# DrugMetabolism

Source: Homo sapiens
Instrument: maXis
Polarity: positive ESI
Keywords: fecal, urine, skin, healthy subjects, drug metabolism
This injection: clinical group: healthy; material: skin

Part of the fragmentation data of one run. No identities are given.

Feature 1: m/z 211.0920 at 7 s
strong (>30%): 149.0558
medium (5-30%): 83.0194 105.0301 121.0600 150.0585 168.9444 177.9641 187.0116 193.0195 208.0186

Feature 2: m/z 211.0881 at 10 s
strong (>30%): 105.0282 149.0573
medium (5-30%): 111.0734 149.9982 150.0611 160.0708 162.0072 168.9501 168.9803 175.9530 184.9675 197.9924 199.9630
weak (<5%): 107.9245 134.0985

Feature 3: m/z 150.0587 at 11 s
strong (>30%): 128.0159 131.9970 150.0570
medium (5-30%): 105.0178 105.0294 106.0224 110.0025 146.0297

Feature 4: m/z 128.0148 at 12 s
strong (>30%): 110.0039 128.0148
medium (5-30%): 84.9538 104.9980 119.0274 123.0114
weak (<5%): 85.0219 85.9539 86.9536 86.9827 100.0173 101.0154 106.9952 111.0048 125.0474

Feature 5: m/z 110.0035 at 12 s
strong (>30%): 82.0082 86.9858 100.0203 104.9976 110.0038
medium (5-30%): 87.9874 96.9834 98.0061 101.0219 106.0002
weak (<5%): 83.0098 96.0087 98.9429 103.9905

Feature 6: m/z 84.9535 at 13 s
strong (>30%): 84.9539
medium (5-30%): 83.0102

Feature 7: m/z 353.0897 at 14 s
strong (>30%): 145.0470 183.0496 192.0560 245.0507 263.0561 272.0637
medium (5-30%): 85.0218 127.0336 146.0511 164.0323 173.0390 174.0381 175.0542 182.1821 203.0483 206.9464 212.9973 239.0473 249.0291 261.0292 264.0773 273.0589 275.0596 281.0674 283.0314 305.0742 351.1008 353.0897

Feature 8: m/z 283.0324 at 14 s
strong (>30%): 192.0534 200.0423
medium (5-30%): 153.0320 155.0215 158.9987 162.0410 170.0303 173.0364 174.0411 176.9997 182.0295 183.0471 184.0485 185.0243 189.0049 191.0334 193.0537 201.0551 203.0379 205.0359 209.0474 210.0385 219.0168 221.0495 249.0277 263.0617 279.0352
weak (<5%): 281.0670

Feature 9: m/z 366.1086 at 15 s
strong (>30%): 185.0391 203.0506 366.1084
medium (5-30%): 204.0525
weak (<5%): 186.0436 221.0608

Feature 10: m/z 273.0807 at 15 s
strong (>30%): 85.0224 113.0665 143.0149 147.0326 183.0461 192.0539 200.0434 201.0589 203.0387 263.0608
medium (5-30%): 127.0351 145.0437 153.0344 155.0277 161.0257 162.0447 173.0248 184.0220 184.0477 185.0376 191.0365 209.0475 233.0537 234.0432 240.1009 245.0494 247.0150 264.0587

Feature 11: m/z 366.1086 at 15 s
strong (>30%): 185.0394 203.0505 366.1086
weak (<5%): 204.0544

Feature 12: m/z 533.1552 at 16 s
strong (>30%): 272.0656 281.0706 353.0934 354.1085 362.0963 443.1228
medium (5-30%): 85.0218 127.0291 145.0471 191.0367 192.0512 200.0433 209.0465 218.0534 245.0492 261.0255 263.0569 264.0730 273.0817 321.0521 355.1061 363.1035 364.0995 365.0939 441.0956 442.1086 444.1292
weak (<5%): 271.0427
